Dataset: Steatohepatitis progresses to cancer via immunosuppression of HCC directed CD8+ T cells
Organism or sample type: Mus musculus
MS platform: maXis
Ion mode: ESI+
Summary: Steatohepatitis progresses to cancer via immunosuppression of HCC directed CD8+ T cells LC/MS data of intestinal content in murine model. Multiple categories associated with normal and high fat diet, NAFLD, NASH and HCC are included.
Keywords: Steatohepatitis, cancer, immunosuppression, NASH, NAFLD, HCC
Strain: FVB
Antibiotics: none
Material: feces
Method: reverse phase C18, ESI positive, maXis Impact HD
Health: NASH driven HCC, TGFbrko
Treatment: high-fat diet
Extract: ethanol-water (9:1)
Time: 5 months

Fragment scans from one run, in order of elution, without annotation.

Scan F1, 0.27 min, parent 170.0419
(110.9834,5),
(112.8902,4),
(124.0828,7),
(124.9401,4),
(151.0486,7),
(151.9893,10),
(152.0288,100),
(153.0129,7),
(153.0300,5)

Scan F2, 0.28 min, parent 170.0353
(84.0462,1),
(113.0199,1),
(124.9393,2),
(126.9006,1),
(142.0708,1),
(151.0484,2),
(152.0266,31),
(152.0691,5),
(153.0224,2),
(155.1138,1),
(170.0344,100)

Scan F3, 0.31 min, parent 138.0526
(93.0439,4),
(95.0615,10),
(97.0401,3),
(110.0364,6),
(119.0363,10),
(121.0400,100),
(121.0641,2),
(122.0393,3),
(138.0499,37)

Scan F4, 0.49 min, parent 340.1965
(86.0980,13),
(87.1025,4),
(118.0889,3),
(121.0827,2),
(129.1019,3),
(132.1021,100),
(132.1378,3),
(133.1058,7),
(137.0462,4),
(144.0664,5),
(158.0460,3),
(159.0064,4),
(159.0264,15),
(161.0785,3),
(171.1398,3),
(175.1160,4),
(195.0801,4),
(197.0408,3),
(204.0650,2),
(205.0640,6),
(205.1160,7),
(207.0816,3),
(212.0768,3),
(227.1007,3),
(274.0828,5),
(302.1178,3),
(320.1400,4),
(338.1844,4)

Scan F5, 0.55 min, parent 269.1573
(86.0995,4),
(110.0711,4),
(132.1023,17),
(136.0632,9),
(137.0454,100),
(138.0473,4),
(153.0411,5),
(269.1599,12)

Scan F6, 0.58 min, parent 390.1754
(86.0958,14),
(102.0895,6),
(123.0431,16),
(129.1016,9),
(136.0755,44),
(147.1114,25),
(161.0956,10),
(162.0749,6),
(165.0545,72),
(171.1100,6),
(182.0782,100),
(183.0848,21),
(197.1251,14),
(211.1055,10),
(215.1353,12),
(229.1296,6),
(230.1211,6),
(240.0540,7),
(245.1415,6),
(260.1950,12),
(276.1603,12),
(371.2324,7),
(372.1843,7),
(374.0635,6),
(388.0941,6),
(388.2101,6),
(388.2572,24),
(390.1771,13)

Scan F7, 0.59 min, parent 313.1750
(86.0970,10),
(91.0486,2),
(110.0689,2),
(119.0501,8),
(121.0575,2),
(121.1053,3),
(123.0455,14),
(132.1031,38),
(133.1030,3),
(136.0752,47),
(137.0805,2),
(147.0462,4),
(165.0531,49),
(166.0584,10),
(176.0936,2),
(182.0802,100),
(183.0825,20),
(216.9586,3),
(230.2502,2),
(250.1027,5),
(276.0928,11),
(278.1020,3),
(285.0849,3),
(293.1071,7),
(294.0974,4),
(295.0964,4),
(296.1118,18),
(311.1176,5)

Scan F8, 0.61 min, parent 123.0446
(95.0483,14),
(99.3299,10),
(123.0444,100)

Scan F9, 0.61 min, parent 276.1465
(76.0457,9),
(86.0984,26),
(88.0407,8),
(104.0518,10),
(127.0477,8),
(130.0512,27),
(130.1017,10),
(132.1003,25),
(133.0292,10),
(137.0677,8),
(150.0578,44),
(159.1187,12),
(161.0685,8),
(173.1262,10),
(174.9959,8),
(175.1085,13),
(204.0173,8),
(212.0664,9),
(230.1372,28),
(231.1219,10),
(234.0652,8),
(242.1090,8),
(258.1320,41),
(259.1329,11),
(259.1724,8),
(260.1035,9),
(261.0876,24),
(276.1444,100)

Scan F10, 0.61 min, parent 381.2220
(96.0468,8),
(126.0552,30),
(129.1039,5),
(132.1032,4),
(138.0541,26),
(144.0656,10),
(153.9971,3),
(156.0749,4),
(157.0567,4),
(168.0649,13),
(186.0770,38),
(204.0864,100),
(205.0833,6),
(207.1113,3),
(214.1115,3),
(230.1043,3),
(232.1166,6),
(249.0984,4),
(250.1276,76),
(251.1275,10),
(253.0983,6),
(263.1675,3),
(305.0655,3),
(310.0704,4),
(311.1941,3),
(325.1664,3),
(328.0850,3),
(379.2872,7)

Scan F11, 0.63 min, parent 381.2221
(110.0743,6),
(126.0571,38),
(129.1017,5),
(137.0480,8),
(138.0547,27),
(139.0595,6),
(144.0644,37),
(168.0625,8),
(184.0887,4),
(186.0774,36),
(187.0770,4),
(196.0950,4),
(203.1048,4),
(204.0406,9),
(204.0848,100),
(205.0918,6),
(206.0906,5),
(217.1531,5),
(231.1017,6),
(248.1210,4),
(250.1278,87),
(251.1053,8),
(251.1300,12),
(253.0872,6),
(253.1095,4),
(295.1645,5),
(363.1800,5),
(379.2810,7)

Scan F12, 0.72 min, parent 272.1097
(111.0721,8),
(116.0295,5),
(116.0676,8),
(127.0861,11),
(129.0891,6),
(138.0561,8),
(139.0484,6),
(141.0697,8),
(152.0668,7),
(155.0824,14),
(166.0833,5),
(169.1016,6),
(169.1349,12),
(174.1300,6),
(175.1171,6),
(181.0277,6),
(181.0961,6),
(182.0137,5),
(190.9634,6),
(198.1534,6),
(199.1134,7),
(221.0136,5),
(225.1004,6),
(229.1298,8),
(235.0765,6),
(259.0420,6),
(270.1772,6),
(272.1127,100)

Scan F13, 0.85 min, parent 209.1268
(84.0458,26),
(84.0820,25),
(86.0982,47),
(112.0874,27),
(120.0790,12),
(122.0683,14),
(128.1082,12),
(130.0795,21),
(136.0779,21),
(143.0800,11),
(144.0122,13),
(146.0609,11),
(147.0771,11),
(147.1105,11),
(155.0718,10),
(157.0501,13),
(159.0983,13),
(164.0415,23),
(164.9855,31),
(175.1197,100),
(183.0073,12),
(183.1148,10),
(186.1179,15),
(187.0232,13),
(192.0639,11),
(197.1210,18),
(200.1209,39),
(209.1272,55)

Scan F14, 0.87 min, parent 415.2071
(81.0329,4),
(84.0443,5),
(120.0838,12),
(126.0546,25),
(127.0862,7),
(137.0483,9),
(138.0556,38),
(144.0647,22),
(166.0881,12),
(175.1219,5),
(182.0798,4),
(186.0787,18),
(204.0852,100),
(205.0862,11),
(209.0911,5),
(215.0749,4),
(248.1513,4),
(249.0553,4),
(250.1296,62),
(251.1333,8),
(252.1353,5),
(270.0303,5),
(270.0818,7),
(272.0968,6),
(282.1313,4),
(369.1212,6),
(372.9968,4),
(413.2033,9)

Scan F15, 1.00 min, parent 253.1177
(84.0466,14),
(84.0836,21),
(88.0428,14),
(101.1025,16),
(110.0771,17),
(117.0537,14),
(120.0801,31),
(136.0636,100),
(137.0451,80),
(140.0776,12),
(144.0612,13),
(153.1629,13),
(162.0726,14),
(175.1128,13),
(182.0802,71),
(193.1151,20),
(195.1104,17),
(200.1186,11),
(207.1121,15),
(212.0154,11),
(216.1338,15),
(225.1273,12),
(230.1056,13),
(234.9528,11),
(236.0784,15),
(236.1263,17),
(237.1054,11),
(253.1158,68)

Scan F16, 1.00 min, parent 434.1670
(86.0974,4),
(99.0981,2),
(120.0828,2),
(127.0373,2),
(129.1004,3),
(130.0881,2),
(137.0454,100),
(137.0898,3),
(138.0476,7),
(150.0595,2),
(185.0909,3),
(187.1277,2),
(201.1233,3),
(202.0835,2),
(215.1120,5),
(232.0294,2),
(267.1351,3),
(269.0892,15),
(270.0837,3),
(272.1126,6),
(280.0364,4),
(314.0709,3),
(323.1537,3),
(323.6916,2),
(344.0884,2),
(375.1547,4),
(432.2433,6),
(434.1660,20)

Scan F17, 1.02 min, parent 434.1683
(120.0795,3),
(127.0909,2),
(129.0999,3),
(137.0455,100),
(138.0455,5),
(187.1077,4),
(204.0893,4),
(207.0883,2),
(207.1079,2),
(267.1330,3),
(269.0856,20),
(272.1049,6),
(273.1079,3),
(323.1486,2),
(374.1729,2),
(431.2400,3),
(431.2638,2),
(432.1934,5),
(432.2751,4)

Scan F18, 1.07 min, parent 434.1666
(137.0454,100),
(138.0503,3),
(166.0855,4),
(269.0886,15),
(270.0820,2),
(272.1074,4),
(432.2386,8)

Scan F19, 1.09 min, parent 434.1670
(84.0465,3),
(137.0456,100),
(138.0485,5),
(269.0870,17),
(270.0978,2),
(272.1100,2),
(300.1561,2),
(432.2458,3)

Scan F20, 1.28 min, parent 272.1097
(84.0424,7),
(84.0818,7),
(86.0979,11),
(87.1033,8),
(128.0693,9),
(129.1267,6),
(130.0885,7),
(144.0635,7),
(147.1125,7),
(150.0522,11),
(153.0459,7),
(155.0818,7),
(156.0879,13),
(169.0814,7),
(169.1069,10),
(172.1205,9),
(173.0905,11),
(177.0126,6),
(184.1115,8),
(217.9962,7),
(226.1182,9),
(227.0954,9),
(227.1317,8),
(251.0020,7),
(254.0421,7),
(264.0691,9),
(270.2841,7),
(272.1064,100)

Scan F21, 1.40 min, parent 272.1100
(84.0465,6),
(86.0960,5),
(98.9790,4),
(111.0749,4),
(116.0730,8),
(117.0568,4),
(119.0487,5),
(120.0112,4),
(127.0873,13),
(143.1142,4),
(152.0704,4),
(154.0454,4),
(155.0814,12),
(159.0291,4),
(159.0621,4),
(175.1148,5),
(194.0896,5),
(196.1468,4),
(212.1171,5),
(215.1404,7),
(227.0661,4),
(242.1249,4),
(245.1139,6),
(253.1308,6),
(255.1281,6),
(261.1520,4),
(264.1385,4),
(272.1081,100)

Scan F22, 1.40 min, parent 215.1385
(84.0455,6),
(86.0953,11),
(116.0692,17),
(118.0953,6),
(129.1010,13),
(140.0045,6),
(142.0298,7),
(142.9526,8),
(154.1241,21),
(156.0395,6),
(156.8950,8),
(157.1053,8),
(169.0633,5),
(170.1164,7),
(173.0938,5),
(173.9817,8),
(177.1539,6),
(178.0634,7),
(184.0654,9),
(191.1048,8),
(191.9957,5),
(194.1448,6),
(198.0754,10),
(198.1110,46),
(200.1257,17),
(201.0009,6),
(211.0043,5),
(215.1412,100)

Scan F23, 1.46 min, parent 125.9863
(84.9610,100),
(102.9659,16),
(105.0176,12),
(109.0281,7)

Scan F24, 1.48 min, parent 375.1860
(84.0465,27),
(86.0948,22),
(87.1012,19),
(116.0709,22),
(129.0708,57),
(129.1030,27),
(134.0437,32),
(147.0723,28),
(156.0822,22),
(165.0520,25),
(171.1114,35),
(189.1208,37),
(200.1376,29),
(201.1201,57),
(217.1295,22),
(227.1012,28),
(229.1145,46),
(230.1108,39),
(240.0893,30),
(241.0795,24),
(258.1057,23),
(259.0854,30),
(262.1041,41),
(340.1461,27),
(357.1748,45),
(358.1591,25),
(373.1598,31),
(375.1844,100)

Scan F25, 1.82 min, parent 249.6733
(86.0981,100),
(87.1009,9),
(112.0868,4),
(115.0878,3),
(116.0700,5),
(120.0823,3),
(130.0985,4),
(140.0815,6),
(158.0913,5),
(175.1183,56),
(176.1221,5),
(185.1035,5),
(199.1797,83),
(200.1849,9),
(227.1751,26),
(228.1801,4)

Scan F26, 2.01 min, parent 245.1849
(84.0815,2),
(86.0977,100),
(87.1024,5),
(102.0392,4),
(116.0709,2),
(120.0820,3),
(129.1001,2),
(130.0889,3),
(132.1019,4),
(147.1134,2),
(149.1070,3),
(158.0622,2),
(199.1805,4),
(228.1469,11),
(245.1846,73)

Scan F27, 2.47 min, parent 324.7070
(84.0829,12),
(86.0981,100),
(120.0809,50),
(124.0758,5),
(129.1015,17),
(130.0842,21),
(132.1033,5),
(147.1117,11),
(163.0841,6),
(175.1196,6),
(181.0964,11),
(186.1274,6),
(191.1142,13),
(199.1794,73),
(200.1848,8),
(204.1342,36),
(205.1301,8),
(215.1304,8),
(227.1753,31),
(228.1767,6),
(272.1311,6),
(275.1689,12),
(279.2000,6),
(312.6604,5),
(318.9906,5),
(323.1487,9),
(323.1795,6),
(324.7044,25)

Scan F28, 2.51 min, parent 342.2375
(86.0981,54),
(116.0691,11),
(120.0805,91),
(121.0841,12),
(129.1001,7),
(132.1004,11),
(157.0973,6),
(167.0868,8),
(172.1068,6),
(173.1295,29),
(174.1316,6),
(175.1183,12),
(183.1477,9),
(199.1799,14),
(201.1256,13),
(211.1431,15),
(227.1743,30),
(229.1522,100),
(230.1570,18),
(245.1241,8),
(255.1450,16),
(272.1766,9),
(292.6832,8),
(294.8493,25),
(295.1838,13),
(338.1885,6),
(340.1823,8),
(342.2367,89)

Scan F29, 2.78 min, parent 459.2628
(86.0978,92),
(110.0719,29),
(116.0718,32),
(120.0820,53),
(129.1014,40),
(132.1015,22),
(136.0772,30),
(159.0927,23),
(169.1319,23),
(201.1238,26),
(213.1579,20),
(215.1377,44),
(217.1350,48),
(228.1363,20),
(229.1154,33),
(229.1541,100),
(230.1564,20),
(231.1720,22),
(235.1189,22),
(237.1235,23),
(245.1307,34),
(344.2010,65),
(456.2773,23),
(456.4826,37),
(456.7309,30),
(457.2263,22),
(457.2764,31),
(459.2652,68)

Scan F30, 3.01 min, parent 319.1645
(86.0984,13),
(120.0798,20),
(121.0912,8),
(130.0866,8),
(133.0982,8),
(144.0701,9),
(170.0797,8),
(186.0913,7),
(196.0767,8),
(199.1240,8),
(202.1158,12),
(214.0408,9),
(214.0838,13),
(222.1054,22),
(231.1193,8),
(235.1359,8),
(242.1389,8),
(246.1282,16),
(247.1454,10),
(257.1626,22),
(258.1660,14),
(272.1768,9),
(283.1420,8),
(301.1507,30),
(302.1371,12),
(317.1182,15),
(317.1846,13),
(319.1634,100)

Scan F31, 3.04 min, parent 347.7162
(84.0469,3),
(86.0979,100),
(87.1012,4),
(110.0726,23),
(120.0816,8),
(121.0817,3),
(129.1010,3),
(132.1017,77),
(133.1072,4),
(138.0695,3),
(157.1338,3),
(176.1120,5),
(178.1347,20),
(203.1379,18),
(204.1409,5),
(205.1448,3),
(206.1286,4),
(216.1494,4),
(223.1555,27),
(224.1592,3),
(233.1438,5),
(251.1492,40),
(252.1546,5),
(268.1754,4),
(282.1678,15),
(302.1603,6),
(333.2110,3),
(344.1678,9)

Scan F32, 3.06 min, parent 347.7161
(86.0975,100),
(87.1017,4),
(110.0722,28),
(116.0735,3),
(120.0812,11),
(132.1019,84),
(138.0668,3),
(171.1477,4),
(176.1111,4),
(178.1331,27),
(199.1418,5),
(203.1381,32),
(204.1405,4),
(216.1507,5),
(223.1549,33),
(224.1489,4),
(233.1454,7),
(247.1521,8),
(250.1654,6),
(251.1484,36),
(252.1549,10),
(260.1900,3),
(268.1715,4),
(282.1694,21),
(301.1953,4),
(302.1594,6),
(344.1732,12),
(346.2028,7)

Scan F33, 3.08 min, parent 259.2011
(86.0983,26),
(111.0452,10),
(119.0869,7),
(128.0709,13),
(130.0588,7),
(130.0841,6),
(149.8110,6),
(152.1084,13),
(156.0985,7),
(160.1315,100),
(163.1434,5),
(164.0955,6),
(178.1236,6),
(185.1636,8),
(186.0310,9),
(194.0661,5),
(194.1177,59),
(199.1493,5),
(212.1267,24),
(213.1297,8),
(213.1578,6),
(216.1420,8),
(216.2373,6),
(222.1013,10),
(235.1175,8),
(241.1272,5),
(246.7688,7),
(259.1999,61)

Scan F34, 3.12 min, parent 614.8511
(84.0842,21),
(86.0988,43),
(120.0824,49),
(129.1019,41),
(136.0746,15),
(159.0914,24),
(173.1296,22),
(201.1233,25),
(213.0902,13),
(215.1383,14),
(217.0806,11),
(217.1341,17),
(226.1523,13),
(229.1189,28),
(242.1882,16),
(303.1666,17),
(312.1544,17),
(385.2000,15),
(474.7626,18),
(475.2517,20),
(489.2375,12),
(556.8149,16),
(607.3191,12),
(611.3133,16),
(611.8336,18),
(612.3204,17),
(613.3071,26),
(614.8531,100)

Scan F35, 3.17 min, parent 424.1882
(86.0980,12),
(110.0719,3),
(120.0805,12),
(121.0903,3),
(124.0757,8),
(129.1017,6),
(136.0765,3),
(138.0882,4),
(159.0926,3),
(173.1284,3),
(180.1011,100),
(181.1029,12),
(187.1405,2),
(201.1230,3),
(210.0640,3),
(226.1189,3),
(229.1144,2),
(229.1463,3),
(303.1697,95),
(304.1740,15),
(305.1707,5),
(322.1816,3),
(330.6994,5),
(331.1942,5),
(366.2126,3),
(393.2325,3),
(421.2634,2),
(422.2422,3)

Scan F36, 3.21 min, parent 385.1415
(84.0834,4),
(86.0983,16),
(110.0705,3),
(116.0737,9),
(120.0794,7),
(124.0760,14),
(129.1034,6),
(132.1034,4),
(138.0909,3),
(147.1106,3),
(160.1352,3),
(161.1337,3),
(162.0909,3),
(169.0986,3),
(180.1011,100),
(181.1047,10),
(187.1056,3),
(227.1383,5),
(229.1514,6),
(244.1258,4),
(273.1207,3),
(298.9997,3),
(303.1686,60),
(304.1722,8),
(309.1332,3),
(329.1855,3),
(342.2007,3),
(382.6758,3)

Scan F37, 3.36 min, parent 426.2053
(86.0975,5),
(116.0715,4),
(120.0810,7),
(121.0862,2),
(126.0925,2),
(138.0901,3),
(160.1343,2),
(180.1017,100),
(181.1049,8),
(303.1698,2),
(305.1832,36),
(306.1874,11),
(353.2458,3),
(424.1866,4)

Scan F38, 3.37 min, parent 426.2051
(86.0982,12),
(116.0701,2),
(120.0799,6),
(129.0649,2),
(136.0742,3),
(138.0893,3),
(157.1365,3),
(162.0906,4),
(166.0874,4),
(168.1012,3),
(180.1013,100),
(181.1024,9),
(197.1294,3),
(229.1584,3),
(235.1694,3),
(252.1902,3),
(305.1854,37),
(306.1913,4),
(335.2346,3),
(353.2439,3),
(371.2634,2),
(371.6862,2),
(389.2662,5),
(390.2738,3),
(407.2712,3),
(421.5042,6),
(424.1890,2),
(424.3085,3)

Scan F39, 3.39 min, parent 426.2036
(86.0987,13),
(98.0961,3),
(118.0853,3),
(120.0820,8),
(129.1025,8),
(132.0995,3),
(136.0754,4),
(157.1314,4),
(158.0913,4),
(180.1018,100),
(181.0980,6),
(185.1289,4),
(187.1425,3),
(197.1306,8),
(215.1221,3),
(223.1416,3),
(229.1565,4),
(245.1746,5),
(298.2103,6),
(305.1835,38),
(306.1898,7),
(335.2338,3),
(371.2515,6),
(389.2675,12),
(406.2048,4),
(423.6952,4),
(424.1779,5),
(424.2447,10)

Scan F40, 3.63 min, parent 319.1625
(86.0978,21),
(124.0782,25),
(134.0610,8),
(138.0916,9),
(148.0769,100),
(149.0800,17),
(166.0867,80),
(167.0946,12),
(176.0707,10),
(176.1423,9),
(177.1280,9),
(190.0927,7),
(194.0815,97),
(195.0837,11),
(196.0997,15),
(224.1576,9),
(233.1274,8),
(260.1491,7),
(271.2037,11),
(287.1933,9),
(291.1663,22),
(292.1628,8),
(299.2025,23),
(301.1096,8),
(301.1495,41),
(302.1559,17),
(317.2038,15),
(319.1612,57)

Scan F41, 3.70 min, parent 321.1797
(108.0824,8),
(118.0696,8),
(120.0771,14),
(126.0913,19),
(132.1021,8),
(134.0604,10),
(148.0735,26),
(150.0929,14),
(166.0847,27),
(168.1011,55),
(178.0852,43),
(194.0798,30),
(196.0956,30),
(197.0999,10),
(221.1472,10),
(257.1560,11),
(270.7655,9),
(273.1603,19),
(275.1735,21),
(286.1497,8),
(293.1844,16),
(301.1532,28),
(302.1547,8),
(303.1668,67),
(304.1733,12),
(319.1636,50),
(319.2028,9),
(321.1778,100)

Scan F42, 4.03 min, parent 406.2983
(97.0665,31),
(133.0993,21),
(156.0979,17),
(159.0892,21),
(175.1581,14),
(187.1499,14),
(191.0843,14),
(199.1511,16),
(211.1815,17),
(213.1288,21),
(215.1428,15),
(221.1300,18),
(223.1574,14),
(232.1053,14),
(243.1497,15),
(248.1318,20),
(269.1382,16),
(293.2257,15),
(316.1617,15),
(351.2210,23),
(369.2367,16),
(371.2694,31),
(386.1944,15),
(387.2484,36),
(388.2834,18),
(389.2715,17),
(404.2543,31),
(406.2939,100)

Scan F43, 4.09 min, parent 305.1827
(121.0878,9),
(125.0593,6),
(130.0984,4),
(133.0983,5),
(135.0439,7),
(135.1226,7),
(137.1075,7),
(145.0523,5),
(155.1135,5),
(174.9692,4),
(175.9945,6),
(180.1025,100),
(181.1073,13),
(207.1216,5),
(209.1291,5),
(211.1521,5),
(211.2143,5),
(213.0334,6),
(237.0416,7),
(238.0101,6),
(243.1375,5),
(259.1147,5),
(275.2100,6),
(287.1776,8),
(290.0726,5),
(295.7326,5),
(302.0405,9),
(303.2150,7)

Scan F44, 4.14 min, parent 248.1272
(86.0980,5),
(100.0755,7),
(120.0841,8),
(131.0864,5),
(134.0272,6),
(137.0513,9),
(143.0807,8),
(153.0714,7),
(160.1143,30),
(168.0668,7),
(170.9968,6),
(199.0901,4),
(200.1711,8),
(202.1204,37),
(206.1279,14),
(213.0405,4),
(214.8492,6),
(218.0593,4),
(219.0490,6),
(228.9662,6),
(231.0787,7),
(232.0592,6),
(248.1269,100)

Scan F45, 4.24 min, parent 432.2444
(105.0175,6),
(139.1102,5),
(159.0906,5),
(173.1233,6),
(180.1074,5),
(187.1236,7),
(189.1087,6),
(202.1012,6),
(209.0885,6),
(223.1080,7),
(225.1622,7),
(254.1036,6),
(271.1488,7),
(291.2186,6),
(293.2098,5),
(296.1446,7),
(297.0683,7),
(327.2580,6),
(335.1921,18),
(361.2478,6),
(371.2507,8),
(389.2557,6),
(395.2913,7),
(416.2544,7),
(430.2120,7),
(430.2728,7),
(430.3030,6),
(432.2438,100)

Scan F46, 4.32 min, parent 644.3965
(86.0993,100),
(120.0816,93),
(129.1016,48),
(186.1237,42),
(201.1269,38),
(212.1015,39),
(215.1441,52),
(244.1660,68),
(294.1606,32),
(342.1832,32),
(379.1921,36),
(384.7473,66),
(428.2502,34),
(470.3330,54),
(488.9601,32),
(546.8441,85),
(547.3482,33),
(603.8844,51),
(609.5850,38),
(624.3574,35),
(626.3141,42),
(641.3198,35),
(641.4651,33),
(641.8617,36),
(642.3424,55),
(642.5833,39),
(642.8610,48),
(644.3937,71)

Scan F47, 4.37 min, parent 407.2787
(86.0981,16),
(115.0478,16),
(120.0791,27),
(121.0665,18),
(122.0627,17),
(123.0563,16),
(131.0849,17),
(145.1050,17),
(157.1005,16),
(196.1313,23),
(197.1313,21),
(202.9940,16),
(219.0865,16),
(252.1907,19),
(253.1892,19),
(270.2086,16),
(295.2028,20),
(323.2356,17),
(351.2445,23),
(353.2445,100),
(369.2453,20),
(371.2547,66),
(372.2610,22),
(374.2151,16),
(388.2546,18),
(389.2611,47),
(390.2719,16),
(405.2568,22)

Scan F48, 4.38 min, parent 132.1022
(86.0982,100),
(87.1003,13),
(90.9481,5),
(113.9653,5),
(132.1013,91)

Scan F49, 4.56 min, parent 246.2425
(88.0399,57),
(106.0845,48),
(128.9890,100),
(157.1010,90),
(158.0545,57),
(188.0227,38),
(197.1522,57),
(201.1641,85),
(203.1424,62),
(209.1304,52),
(211.1056,45),
(228.2296,52),
(239.1438,80),
(243.0940,82)

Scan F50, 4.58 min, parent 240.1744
(77.9156,30),
(93.0701,23),
(97.0981,35),
(155.1144,31),
(161.0630,26),
(169.0927,76),
(181.7964,39),
(196.1122,100),
(197.1187,38),
(207.0844,40),
(211.1329,36),
(224.1428,23)

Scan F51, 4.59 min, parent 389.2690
(130.0765,9),
(135.1155,16),
(147.0814,8),
(157.1009,21),
(163.1143,9),
(168.1144,8),
(175.1048,9),
(185.1360,16),
(195.1397,11),
(197.1329,21),
(213.1626,9),
(225.1652,9),
(245.1545,10),
(247.1681,11),
(293.1943,10),
(317.2236,13),
(335.2329,16),
(338.2206,9),
(353.2459,42),
(354.2504,8),
(355.2596,22),
(369.1979,8),
(369.2413,13),
(371.2563,100),
(372.2581,34),
(373.2711,12),
(387.2498,19),
(389.2667,61)
